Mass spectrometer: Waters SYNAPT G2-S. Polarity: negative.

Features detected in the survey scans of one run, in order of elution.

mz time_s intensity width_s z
229.145 299 3.0e2 12 -
361.150 300 3.3e3 5 -
429.214 300 9.8e2 7 -
262.112 300 6.0e2 24 -
341.030 300 3.0e2 8 -
554.128 300 2.9e2 13 -
199.097 301 2.3e3 6 1
223.061 301 2.3e3 4 -
443.067 301 1.5e3 7 -
221.079 301 1.4e3 6 -
319.047 301 9.5e2 4 -
461.074 301 9.0e2 9 -
417.213 301 8.3e2 4 -
391.104 301 6.3e2 7 -
240.042 301 5.0e2 30 -
457.161 301 4.3e2 19 1
507.155 301 3.6e2 3 -
454.969 301 3.3e2 11 -
463.123 301 2.8e2 4 -
268.155 302 2.9e3 5 -
385.186 302 1.8e3 13 1
221.119 302 4.6e2 9 -
246.077 302 3.5e2 5 -
759.251 302 3.4e2 6 -
245.042 302 3.1e2 5 -
215.107 303 2.4e3 5 1
379.046 303 1.0e3 5 -
381.228 303 9.8e2 4 -
509.040 303 5.9e2 22 -
457.077 303 5.5e2 5 -
327.086 303 4.5e2 4 -
357.004 303 4.1e2 13 -
425.145 303 3.9e2 4 -
571.205 303 3.1e2 5 -
245.118 304 1.1e3 4 -
409.149 304 1.0e3 5 -
227.108 304 8.2e2 4 -
485.136 304 4.4e2 6 -
365.036 304 4.2e2 9 -
367.015 304 3.9e2 22 -
332.117 304 3.2e2 19 -
284.150 305 2.5e3 4 1
507.117 305 7.5e2 4 -
286.167 305 7.3e2 5 -
347.186 305 5.7e2 5 -
359.170 305 5.1e2 6 -
218.905 305 3.6e2 26 -
255.068 305 3.2e2 8 -
421.115 305 3.2e2 10 -
256.155 306 2.8e3 6 1
323.137 306 8.3e2 6 -
393.160 306 7.1e2 7 1
373.096 306 6.1e2 5 -
197.082 306 5.3e2 5 -
271.155 306 5.1e2 12 -
134.894 306 4.9e2 44 -
285.133 306 2.9e2 11 -
364.021 307 3.2e3 32 -
320.153 307 8.0e2 6 -
387.112 307 7.4e2 7 -
288.182 307 6.7e2 5 -
278.880 307 4.7e2 22 -
486.178 307 3.3e2 12 -
365.016 308 1.3e3 24 1
347.207 308 6.6e2 12 -
248.900 308 4.5e2 10 -
379.144 310 2.4e3 10 1
386.091 310 4.8e2 6 -
345.155 310 3.7e2 5 -
315.102 310 3.4e2 41 -
265.145 311 1.5e3 9 -
381.101 311 1.3e3 19 -
273.172 311 5.6e2 11 -
787.270 311 5.4e2 5 -
333.155 311 3.8e2 8 -
425.183 311 3.8e2 6 -
352.820 311 2.9e2 15 -
211.043 312 2.7e3 30 1
268.038 312 1.9e3 33 -
289.165 312 7.2e2 8 -
404.173 312 4.4e2 3 -
477.140 312 4.2e2 5 -
305.063 312 3.9e2 4 -
499.093 312 3.1e2 8 -
503.121 313 2.1e3 6 1
448.219 313 1.7e3 4 1
361.188 313 1.4e3 5 -
240.124 313 1.2e3 5 -
451.158 313 1.1e3 7 1
193.035 313 1.0e3 5 -
481.139 313 6.6e2 5 -
323.079 313 6.4e2 5 -
270.829 313 4.5e2 13 -
357.155 313 3.4e2 5 -
411.204 313 3.2e2 4 -
157.123 313 3.1e2 4 -
483.178 314 3.8e3 5 1
199.097 314 1.7e3 6 -
292.997 314 8.0e2 24 -
550.165 314 7.5e2 5 1
